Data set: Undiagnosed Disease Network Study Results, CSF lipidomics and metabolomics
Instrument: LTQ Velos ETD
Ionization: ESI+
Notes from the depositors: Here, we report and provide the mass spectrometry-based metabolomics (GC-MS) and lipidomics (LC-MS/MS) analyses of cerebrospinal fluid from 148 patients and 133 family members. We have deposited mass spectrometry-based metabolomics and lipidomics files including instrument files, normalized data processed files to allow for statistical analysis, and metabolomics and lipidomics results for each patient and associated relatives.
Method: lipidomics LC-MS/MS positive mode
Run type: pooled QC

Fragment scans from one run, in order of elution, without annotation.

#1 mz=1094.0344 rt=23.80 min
  354.2580 ... 44
  367.3047 ... 91
  466.5356 ... 107
  650.5678 ... 208
  651.5915 ... 580
  652.6202 ... 68
  679.7908 ... 46
  747.6419 ... 139
  748.5831 ... 125
  749.6513 ... 999
  750.4916 ... 60
  921.5878 ... 68
  1019.8553 ... 46
  1033.8986 ... 45
  1035.7869 ... 430
  1065.2758 ... 53
  1074.9878 ... 193
  1076.0797 ... 90

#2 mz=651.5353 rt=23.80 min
  159.0743 ... 41
  169.0572 ... 42
  171.0778 ... 48
  173.0929 ... 43
  183.0953 ... 50
  185.2031 ... 44
  199.0891 ... 42
  201.1238 ... 40
  211.1485 ... 48
  213.0361 ... 40
  261.2181 ... 49
  267.3152 ... 47
  341.2870 ... 419
  367.1779 ... 65
  405.2383 ... 55
  593.5622 ... 109
  633.6682 ... 116
  651.5290 ... 999

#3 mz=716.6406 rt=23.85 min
  283.2724 ... 880
  311.2806 ... 999
  699.5411 ... 336

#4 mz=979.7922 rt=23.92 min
  677.5297 ... 69
  679.6192 ... 50
  697.5135 ... 109
  725.5807 ... 51
  791.5778 ... 79
  837.2988 ... 38
  847.6741 ... 53
  893.6368 ... 38
  894.7318 ... 73
  919.3328 ... 80
  920.9349 ... 46
  921.6503 ... 57
  942.1882 ... 41
  944.7191 ... 467
  960.9754 ... 41
  961.7848 ... 245
  962.7257 ... 53
  979.7778 ... 999

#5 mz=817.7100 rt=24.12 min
  184.0541 ... 999
  185.0381 ... 257
  186.0376 ... 88
  799.7889 ... 282

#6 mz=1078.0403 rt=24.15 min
  465.4841 ... 125
  466.4984 ... 71
  467.2986 ... 49
  635.4737 ... 154
  731.7684 ... 123
  732.5728 ... 400
  733.5428 ... 999
  734.5216 ... 96
  794.7067 ... 43
  1030.9681 ... 76
  1059.9141 ... 83

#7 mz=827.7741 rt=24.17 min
  323.0937 ... 156
  385.3110 ... 371
  483.2391 ... 369
  575.3278 ... 999
  589.1485 ... 96
  591.4269 ... 295
  593.4375 ... 97
  665.6301 ... 260
  687.0004 ... 151
  743.6293 ... 623
  767.6785 ... 132
  768.7831 ... 120
  769.5909 ... 94
  771.7059 ... 184
  785.7542 ... 144
  797.9127 ... 186
  798.7807 ... 97
  809.7100 ... 477

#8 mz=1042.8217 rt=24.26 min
  310.2989 ... 999
  402.2048 ... 174
  403.2175 ... 110
  430.2672 ... 67
  431.2960 ... 41
  635.5358 ... 58
  731.5208 ... 102
  732.5394 ... 260
  733.5627 ... 153
  759.6006 ... 357
  760.5778 ... 896
  761.5944 ... 240
  1024.7092 ... 90
  1025.8005 ... 66

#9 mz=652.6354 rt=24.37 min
  283.2833 ... 100
  285.2520 ... 41
  297.2562 ... 890
  311.2614 ... 999
  368.2775 ... 43
  385.2781 ... 53
  567.4532 ... 56
  592.4195 ... 154
  593.7973 ... 85
  594.5437 ... 113
  633.8452 ... 94
  634.4834 ... 264
  635.3858 ... 443
  644.2726 ... 54

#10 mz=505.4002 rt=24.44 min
  251.0932 ... 147
  253.1744 ... 216
  273.2539 ... 106
  345.1721 ... 111
  407.3264 ... 152
  417.4180 ... 218
  421.1344 ... 168
  445.1385 ... 296
  446.4919 ... 252
  447.3168 ... 329
  459.4404 ... 249
  461.0544 ... 143
  463.3815 ... 113
  469.4034 ... 169
  485.3022 ... 154
  487.3431 ... 999
  488.3260 ... 559
  497.0712 ... 541

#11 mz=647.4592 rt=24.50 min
  147.1175 ... 12
  189.1647 ... 12
  291.1157 ... 10
  347.1787 ... 57
  348.1821 ... 10
  385.2308 ... 20
  403.2413 ... 16
  441.2935 ... 157
  442.2971 ... 38
  591.3992 ... 38
  592.4026 ... 14
  647.4611 ... 999

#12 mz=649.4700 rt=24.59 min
  385.2719 ... 67
  386.2615 ... 89
  441.3607 ... 491
  442.3257 ... 999
  443.2901 ... 212
  592.4573 ... 350
  593.4257 ... 112

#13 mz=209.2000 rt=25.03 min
  139.1501 ... 296
  149.0126 ... 852
  152.1654 ... 63
  153.1868 ... 66
  167.0829 ... 415
  182.1616 ... 517
  191.0768 ... 999

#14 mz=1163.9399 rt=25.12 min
  621.2079 ... 503
  731.4562 ... 262
  733.5806 ... 284
  863.6309 ... 199
  879.7707 ... 197
  947.7174 ... 280
  975.6939 ... 999
  1045.5646 ... 250
  1074.1987 ... 247
  1078.9448 ... 278
  1100.7063 ... 325
  1103.8311 ... 439
  1106.0195 ... 556
  1119.7714 ... 229
  1121.1356 ... 364
  1128.5771 ... 413
  1135.9269 ... 198
  1145.9790 ... 610

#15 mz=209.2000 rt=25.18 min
  139.1144 ... 367
  149.0472 ... 939
  151.1029 ... 81
  152.1536 ... 65
  153.2009 ... 144
  163.1868 ... 45
  167.1129 ... 440
  182.1776 ... 705
  191.0407 ... 999

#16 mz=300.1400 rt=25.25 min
  106.0932 ... 103
  111.0393 ... 120
  125.0460 ... 48
  141.0840 ... 58
  197.0291 ... 42
  200.1590 ... 96
  209.1239 ... 81
  214.2628 ... 58
  225.2368 ... 45
  240.1380 ... 209
  242.0641 ... 158
  243.1467 ... 74
  253.1486 ... 207
  256.1161 ... 81
  264.1465 ... 81
  282.1781 ... 421
  283.2365 ... 999

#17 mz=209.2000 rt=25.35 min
  100.1359 ... 104
  121.0876 ... 54
  139.1140 ... 332
  149.0391 ... 999
  151.1505 ... 51
  167.1350 ... 515
  191.0276 ... 999

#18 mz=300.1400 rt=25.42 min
  110.0737 ... 56
  156.1647 ... 156
  167.9984 ... 52
  171.1432 ... 102
  192.1741 ... 98
  198.0416 ... 100
  200.2299 ... 114
  226.1775 ... 202
  237.0555 ... 89
  239.8346 ... 205
  241.8290 ... 124
  245.0489 ... 740
  282.1102 ... 859
  283.1866 ... 999

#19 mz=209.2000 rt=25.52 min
  149.0057 ... 999
  166.9402 ... 636
  181.0453 ... 84
  182.2074 ... 582
  191.0706 ... 901

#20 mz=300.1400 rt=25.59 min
  109.1284 ... 125
  141.0107 ... 75
  171.1131 ... 43
  177.2072 ... 81
  180.1637 ... 146
  203.2616 ... 101
  235.0571 ... 54
  240.0531 ... 372
  242.2171 ... 159
  242.9221 ... 91
  254.2622 ... 62
  256.8406 ... 288
  258.0455 ... 169
  264.1237 ... 124
  283.2097 ... 999

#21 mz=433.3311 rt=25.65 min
  85.0706 ... 410
  99.0906 ... 221
  127.1134 ... 701
  141.1151 ... 716
  148.9550 ... 182
  275.1364 ... 999
  289.0727 ... 994
  293.1668 ... 271
  307.1893 ... 184
  321.0103 ... 84
  322.9369 ... 70
  373.2237 ... 73
  375.3282 ... 75
  415.2432 ... 197
  416.2344 ... 205
  433.3267 ... 253

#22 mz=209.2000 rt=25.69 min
  139.1298 ... 366
  148.9880 ... 756
  167.0773 ... 473
  181.1504 ... 47
  182.2339 ... 526
  190.9807 ... 999

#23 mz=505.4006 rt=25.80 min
  169.0683 ... 120
  253.1029 ... 344
  269.0462 ... 226
  281.0909 ... 145
  283.1515 ... 181
  387.1525 ... 180
  393.4171 ... 192
  417.3337 ... 126
  419.3642 ... 138
  420.0539 ... 165
  445.3587 ... 465
  447.1577 ... 462
  467.2260 ... 150
  469.2607 ... 233
  486.7860 ... 175
  487.4480 ... 884
  488.3118 ... 434
  497.1254 ... 999

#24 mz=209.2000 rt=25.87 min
  139.0706 ... 319
  149.0216 ... 999
  152.1658 ... 81
  153.0997 ... 89
  166.1434 ... 52
  167.1599 ... 512
  182.2343 ... 450
  191.0657 ... 893

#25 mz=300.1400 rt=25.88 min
  96.0743 ... 7
  109.1064 ... 14
  140.1529 ... 9
  168.0929 ... 7
  171.0562 ... 18
  214.0938 ... 8
  223.2696 ... 10
  224.2019 ... 6
  227.2845 ... 16
  240.1448 ... 22
  241.0241 ... 22
  242.0945 ... 15
  245.1282 ... 41
  254.1223 ... 18
  282.2569 ... 38
  283.2249 ... 50
  283.9990 ... 18
  300.1376 ... 999

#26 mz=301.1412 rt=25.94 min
  301.0299 ... 5
  301.0940 ... 8
  301.1462 ... 999
  301.2037 ... 7
  301.2339 ... 6

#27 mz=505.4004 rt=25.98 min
  253.0711 ... 599
  269.0460 ... 317
  279.1868 ... 405
  375.2079 ... 310
  389.2665 ... 253
  391.3952 ... 521
  393.4587 ... 290
  421.2202 ... 289
  425.1606 ... 233
  437.3479 ... 263
  445.4008 ... 545
  447.3147 ... 958
  448.2181 ... 331
  449.1708 ... 347
  469.1788 ... 395
  486.7812 ... 721
  488.3052 ... 999
  497.4725 ... 328

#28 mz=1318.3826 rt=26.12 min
  929.5480 ... 218
  947.4415 ... 276
  1034.5691 ... 190
  1059.6582 ... 341
  1084.7202 ... 191
  1157.9791 ... 336
  1159.0712 ... 277
  1235.1450 ... 259
  1241.8441 ... 205
  1259.1896 ... 229
  1260.1106 ... 214
  1261.0671 ... 340
  1275.8102 ... 188
  1277.1361 ... 777
  1283.0637 ... 609
  1284.0491 ... 325
  1301.2267 ... 999
  1301.9834 ... 558

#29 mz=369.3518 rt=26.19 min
  135.1050 ... 572
  147.1534 ... 422
  161.1505 ... 841
  175.1454 ... 490
  189.1636 ... 581
  203.1689 ... 608
  215.2318 ... 456
  219.2491 ... 432
  229.2763 ... 412
  233.2162 ... 788
  243.2217 ... 999
  247.2623 ... 320
  257.2311 ... 614
  259.2404 ... 598
  273.3109 ... 465
  287.2648 ... 646
  313.2787 ... 316
  351.2588 ... 436

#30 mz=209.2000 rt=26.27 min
  135.0874 ... 41
  139.1394 ... 335
  149.0103 ... 972
  166.1084 ... 54
  167.0528 ... 547
  190.0349 ... 45
  191.0832 ... 999

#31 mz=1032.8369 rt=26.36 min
  983.8251 ... 253
  999.8066 ... 999
  1015.1111 ... 50
  1015.8856 ... 236

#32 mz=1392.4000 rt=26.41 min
  651.6188 ... 141
  1068.0038 ... 109
  1070.6237 ... 177
  1080.9668 ... 116
  1297.3094 ... 168
  1306.9115 ... 152
  1307.6816 ... 165
  1326.3865 ... 180
  1327.1252 ... 357
  1329.9362 ... 146
  1331.9745 ... 211
  1334.0049 ... 139
  1349.3247 ... 109
  1350.0599 ... 111
  1356.5868 ... 357
  1363.5679 ... 125
  1374.1940 ... 659
  1375.1509 ... 999

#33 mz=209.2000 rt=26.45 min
  100.1207 ... 140
  139.1215 ... 267
  149.0341 ... 862
  152.1911 ... 44
  153.1988 ... 113
  167.0224 ... 399
  182.2115 ... 482
  191.0439 ... 999

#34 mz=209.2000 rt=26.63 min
  100.1366 ... 159
  139.1123 ... 318
  149.0654 ... 999
  166.1136 ... 53
  167.1097 ... 473
  181.0508 ... 44
  182.2191 ... 500
  191.0581 ... 784

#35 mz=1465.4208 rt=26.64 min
  964.6879 ... 209
  977.7224 ... 200
  978.7898 ... 176
  1075.4829 ... 201
  1076.7537 ... 301
  1089.4998 ... 151
  1090.7122 ... 230
  1161.1674 ... 148
  1206.9634 ... 244
  1220.5499 ... 143
  1291.0153 ... 387
  1318.7350 ... 999
  1350.7740 ... 159
  1406.7310 ... 145
  1407.3942 ... 136
  1447.9962 ... 210
  1448.9165 ... 130
  1451.0981 ... 162

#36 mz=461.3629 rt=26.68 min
  83.0243 ... 82
  85.0959 ... 416
  99.0737 ... 442
  113.0471 ... 72
  141.0687 ... 809
  148.9947 ... 123
  155.0946 ... 568
  289.0523 ... 999
  303.1085 ... 940
  307.1251 ... 388
  321.1715 ... 252
  443.2406 ... 100

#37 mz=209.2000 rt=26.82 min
  100.1152 ... 104
  139.1327 ... 307
  149.0526 ... 884
  153.1732 ... 72
  167.0536 ... 551
  191.0538 ... 999

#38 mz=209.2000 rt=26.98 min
  100.1048 ... 85
  139.0879 ... 327
  149.0238 ... 897
  167.0401 ... 483
  191.0423 ... 999

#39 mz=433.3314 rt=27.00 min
  85.1149 ... 460
  99.1218 ... 185
  127.1089 ... 699
  141.0922 ... 864
  149.0039 ... 258
  275.0950 ... 999
  289.1299 ... 975
  293.1180 ... 204
  307.1972 ... 250
  321.0635 ... 106
  322.8870 ... 89
  373.1222 ... 40
  415.2871 ... 212
  416.3128 ... 200

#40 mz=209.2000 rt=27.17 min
  100.1081 ... 148
  139.1510 ... 249
  149.0451 ... 999
  153.2002 ... 100
  166.1130 ... 116
  167.0341 ... 561
  182.1524 ... 516
  191.0389 ... 924

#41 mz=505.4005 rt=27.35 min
  253.0412 ... 435
  267.0747 ... 162
  269.0902 ... 106
  321.1554 ... 104
  322.2576 ... 112
  342.2660 ... 114
  376.1278 ... 131
  417.1967 ... 151
  445.2371 ... 243
  447.4486 ... 302
  459.4896 ... 183
  463.2271 ... 94
  473.5076 ... 104
  487.3777 ... 742
  488.3336 ... 721
  496.2651 ... 276
  497.1149 ... 999
  499.5110 ... 113

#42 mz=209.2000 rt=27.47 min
  139.1560 ... 381
  149.0457 ... 999
  166.1648 ... 45
  167.0495 ... 398
  191.0827 ... 887

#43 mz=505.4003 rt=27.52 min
  253.0275 ... 613
  267.1393 ... 113
  269.0941 ... 154
  323.1083 ... 111
  375.3595 ... 102
  389.3861 ... 223
  417.3857 ... 168
  443.3083 ... 108
  445.3263 ... 341
  447.2348 ... 309
  448.2200 ... 147
  461.4171 ... 124
  462.2660 ... 101
  463.2355 ... 100
  466.1575 ... 122
  487.4250 ... 999
  488.4173 ... 387
  497.0977 ... 884

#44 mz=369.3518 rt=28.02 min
  135.1157 ... 602
  147.1422 ... 505
  149.0989 ... 350
  161.1349 ... 725
  175.1685 ... 477
  189.1487 ... 464
  203.1739 ... 542
  215.1483 ... 392
  217.2290 ... 248
  219.2191 ... 321
  229.1575 ... 332
  233.2242 ... 679
  243.1985 ... 999
  247.2179 ... 270
  257.2076 ... 582
  259.2368 ... 615
  273.2488 ... 468
  287.2280 ... 612

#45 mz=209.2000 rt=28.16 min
  100.1159 ... 118
  139.0823 ... 383
  149.0205 ... 805
  153.1244 ... 83
  166.1637 ... 57
  167.0269 ... 566
  181.0771 ... 51
  191.0420 ... 999

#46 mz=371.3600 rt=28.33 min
  135.1173 ... 379
  161.1424 ... 415
  162.1324 ... 420
  190.2188 ... 413
  204.1704 ... 424
  216.1805 ... 496
  230.1864 ... 390
  234.2392 ... 412
  243.1910 ... 429
  244.1954 ... 999
  245.1927 ... 498
  258.2321 ... 647
  259.2259 ... 528
  260.2629 ... 631
  261.2156 ... 345
  274.3108 ... 412
  288.2649 ... 532
  289.2697 ... 360

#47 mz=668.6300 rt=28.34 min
  283.2717 ... 107
  311.2021 ... 88
  369.3396 ... 431
  370.3599 ... 999
  371.3266 ... 706
  650.7211 ... 117
  651.7074 ... 172

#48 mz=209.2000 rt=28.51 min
  139.1371 ... 410
  149.0081 ... 928
  152.1936 ... 104
  163.1987 ... 48
  166.8801 ... 607
  182.1855 ... 677
  191.0231 ... 999

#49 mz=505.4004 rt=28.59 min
  225.1312 ... 55
  320.9294 ... 60
  385.3145 ... 56
  417.2324 ... 113
  418.9397 ... 168
  429.2801 ... 103
  431.7621 ... 76
  445.4725 ... 107
  446.1140 ... 82
  447.1971 ... 322
  459.3351 ... 161
  461.4609 ... 110
  463.4468 ... 127
  487.4184 ... 303
  488.3781 ... 373
  496.6937 ... 188
  497.5767 ... 135
  505.3937 ... 999

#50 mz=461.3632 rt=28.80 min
  85.0818 ... 416
  99.0787 ... 435
  113.0850 ... 57
  141.0857 ... 803
  149.0525 ... 110
  155.1055 ... 615
  289.1053 ... 999
  303.0740 ... 811
  307.1766 ... 400
  321.1843 ... 313
  401.1699 ... 58
  403.2032 ... 76
  443.3788 ... 59

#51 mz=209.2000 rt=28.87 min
  139.1427 ... 419
  149.0339 ... 999
  152.1973 ... 45
  166.9435 ... 559
  190.9883 ... 843

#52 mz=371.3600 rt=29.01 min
  135.1411 ... 389
  149.1387 ... 351
  161.1480 ... 375
  162.1337 ... 476
  190.2462 ... 385
  204.1861 ... 403
  216.1849 ... 469
  230.1854 ... 372
  234.2442 ... 355
  243.2119 ... 423
  244.2433 ... 999
  245.2650 ... 428
  258.2315 ... 632
  259.2216 ... 557
  260.2617 ... 675
  261.2516 ... 407
  274.2586 ... 518
  288.2686 ... 553

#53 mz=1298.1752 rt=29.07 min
  647.5800 ... 114
  977.9707 ... 144
  1064.6207 ... 170
  1148.0292 ... 115
  1153.8596 ... 187
  1210.1975 ... 212
  1240.2517 ... 315
  1250.0276 ... 274
  1255.3452 ... 176
  1264.0974 ... 211
  1268.3241 ... 134
  1269.1207 ... 113
  1270.4752 ... 314
  1280.1329 ... 999
  1282.0244 ... 290
  1283.3665 ... 368
  1284.5272 ... 204
  1290.8607 ... 227

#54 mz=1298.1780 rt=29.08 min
  437.4510 ... 90
  673.5322 ... 123
  780.7731 ... 71
  1117.0630 ... 90
  1182.1342 ... 74
  1211.8680 ... 75
  1212.6882 ... 99
  1238.4796 ... 90
  1240.2068 ... 134
  1249.2562 ... 108
  1262.6350 ... 127
  1266.9895 ... 84
  1269.9504 ... 101
  1277.5791 ... 113
  1279.1261 ... 999
  1280.0922 ... 147
  1281.0717 ... 329
  1289.4493 ... 96

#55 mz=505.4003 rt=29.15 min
  252.9068 ... 236
  270.0048 ... 242
  349.0286 ... 572
  420.2209 ... 239
  427.2545 ... 198
  428.2897 ... 306
  443.2776 ... 394
  445.1293 ... 380
  446.2033 ... 297
  447.1520 ... 463
  448.2108 ... 313
  467.0382 ... 281
  469.3493 ... 375
  470.1450 ... 223
  487.2651 ... 999
  488.3263 ... 342
  496.7760 ... 775
  497.4160 ... 603

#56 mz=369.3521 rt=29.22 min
  135.0785 ... 668
  147.0739 ... 525
  149.1092 ... 520
  161.1059 ... 957
  175.1597 ... 543
  189.1489 ... 679
  203.1732 ... 782
  205.2084 ... 322
  215.1581 ... 432
  217.1714 ... 270
  219.2709 ... 427
  229.1682 ... 399
  233.1459 ... 834
  243.1493 ... 999
  257.2189 ... 684
  259.2759 ... 671
  273.2191 ... 427
  287.2283 ... 785

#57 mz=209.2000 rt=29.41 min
  100.1004 ... 110
  139.0996 ... 399
  149.0343 ... 926
  153.1768 ... 96
  167.0734 ... 410
  182.2163 ... 585
  191.0124 ... 999

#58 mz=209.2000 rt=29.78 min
  139.0806 ... 327
  148.9953 ... 999
  152.1624 ... 59
  153.1695 ... 66
  167.1501 ... 431
  182.1859 ... 518
  190.9822 ... 880
  192.2120 ... 42

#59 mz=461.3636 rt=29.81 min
  83.1180 ... 103
  99.0497 ... 467
  113.1411 ... 93
  141.1065 ... 798
  148.9561 ... 108
  155.1385 ... 708
  289.0959 ... 999
  303.1475 ... 969
  307.1523 ... 354
  321.2902 ... 266
  401.1867 ... 57
  403.2237 ... 84
  443.2717 ... 91
  444.2038 ... 42

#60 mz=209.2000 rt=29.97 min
  139.1067 ... 391
  149.0274 ... 999
  152.1728 ... 65
  153.1764 ... 71
  167.0618 ... 609
  182.2358 ... 565
  191.0516 ... 979

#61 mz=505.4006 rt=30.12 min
  283.2210 ... 115
  329.3135 ... 130
  343.2312 ... 166
  386.2673 ... 119
  401.0002 ... 110
  411.1972 ... 122
  419.9115 ... 277
  445.1419 ... 215
  446.0106 ... 269
  447.1433 ... 846
  448.0779 ... 171
  462.0287 ... 138
  470.3587 ... 111
  475.9237 ... 166
  487.5791 ... 835
  488.4074 ... 711
  489.3329 ... 118
  496.9396 ... 999

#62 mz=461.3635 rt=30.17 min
  83.0882 ... 85
  85.0917 ... 349
  99.1115 ... 400
  113.0858 ... 55
  141.1033 ... 786
  149.0716 ... 126
  155.0670 ... 689
  289.0472 ... 999
  303.0699 ... 836
  307.1136 ... 412
  321.1874 ... 272
  401.2124 ... 60
  403.1429 ... 53
  443.3047 ... 66

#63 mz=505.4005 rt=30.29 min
  335.1737 ... 65
  355.2201 ... 63
  364.0457 ... 97
  387.3422 ... 68
  419.8985 ... 75
  421.1358 ... 157
  437.1709 ... 67
  444.2505 ... 101
  445.2277 ... 128
  446.1996 ... 106
  447.1899 ... 232
  459.3082 ... 75
  461.1626 ... 92
  470.1608 ... 76
  487.5216 ... 335
  488.4249 ... 304
  497.0896 ... 511
  505.4059 ... 999

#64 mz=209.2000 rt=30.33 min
  100.1285 ... 188
  139.0906 ... 417
  149.0350 ... 999
  153.1747 ... 64
  166.9658 ... 625
  182.2348 ... 626
  191.0211 ... 819

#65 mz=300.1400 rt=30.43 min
  114.0489 ... 200
  126.1630 ... 240
  141.9758 ... 307
  153.1523 ... 336
  165.0831 ... 252
  171.0366 ... 233
  177.9902 ... 228
  179.1078 ... 196
  189.1303 ... 229
  215.0555 ... 122
  218.1229 ... 173
  234.1080 ... 170
  236.1318 ... 342
  241.3000 ... 362
  242.2020 ... 755
  245.1650 ... 558
  282.2292 ... 829
  283.2953 ... 999

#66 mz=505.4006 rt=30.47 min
  229.7387 ... 121
  329.3047 ... 129
  360.9841 ... 114
  387.1082 ... 192
  397.8607 ... 139
  417.3057 ... 209
  420.1524 ... 184
  420.9674 ... 257
  431.0730 ... 201
  445.2920 ... 412
  446.4782 ... 429
  447.2283 ... 461
  448.1797 ... 307
  462.2723 ... 122
  469.3929 ... 152
  487.4047 ... 999
  488.5237 ... 508
  496.6885 ... 699

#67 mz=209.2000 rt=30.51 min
  100.1164 ... 197
  139.1394 ... 379
  148.9900 ... 978
  152.1779 ... 80
  166.9834 ... 631
  182.1931 ... 624
  190.9946 ... 999

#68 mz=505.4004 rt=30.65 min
  252.9760 ... 58
  284.9297 ... 88
  375.4492 ... 61
  419.9575 ... 63
  421.1441 ... 226
  427.1865 ... 59
  429.3122 ... 65
  437.1069 ... 69
  445.1541 ... 234
  446.1947 ... 91
  447.2341 ... 388
  461.3451 ... 54
  469.3315 ... 77
  470.5057 ... 90
  487.4317 ... 325
  488.2906 ... 297
  497.0793 ... 389
  505.4029 ... 999

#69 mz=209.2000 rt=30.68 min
  100.0471 ... 112
  139.1287 ... 400
  148.9960 ... 925
  166.2003 ... 81
  167.1171 ... 593
  182.1572 ... 552
  191.0280 ... 999

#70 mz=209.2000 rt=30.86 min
  139.1432 ... 418
  148.9448 ... 999
  153.1866 ... 66
  166.1927 ... 68
  167.0382 ... 427
  191.0088 ... 886

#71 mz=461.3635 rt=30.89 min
  85.0699 ... 361
  99.0615 ... 385
  113.1098 ... 66
  141.1134 ... 772
  148.9871 ... 111
  155.1038 ... 602
  289.0536 ... 999
  303.1623 ... 715
  307.1778 ... 421
  321.1463 ... 267
  401.0771 ... 58
  403.1220 ... 62
  443.3367 ... 84
  444.2723 ... 47

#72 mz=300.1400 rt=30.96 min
  124.0853 ... 139
  133.0962 ... 58
  171.1127 ... 82
  173.1064 ... 145
  178.2239 ... 134
  189.2017 ... 178
  189.8521 ... 54
  226.1156 ... 141
  236.1624 ... 290
  240.0569 ... 79
  240.9749 ... 414
  242.1040 ... 174
  245.0898 ... 328
  258.8634 ... 199
  264.3229 ... 91
  283.1688 ... 999
  298.1523 ... 70

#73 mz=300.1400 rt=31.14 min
  108.0881 ... 183
  137.1293 ... 203
  144.1385 ... 44
  178.9384 ... 43
  183.9883 ... 52
  240.9408 ... 126
  242.2506 ... 89
  245.2789 ... 153
  256.1956 ... 79
  257.1185 ... 147
  264.2014 ... 349
  282.1922 ... 851
  283.2852 ... 999

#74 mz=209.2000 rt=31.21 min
  100.0889 ... 136
  139.1518 ... 325
  149.0338 ... 999
  152.1261 ... 58
  153.1678 ... 72
  167.0008 ... 395
  182.1944 ... 588
  191.0379 ... 959
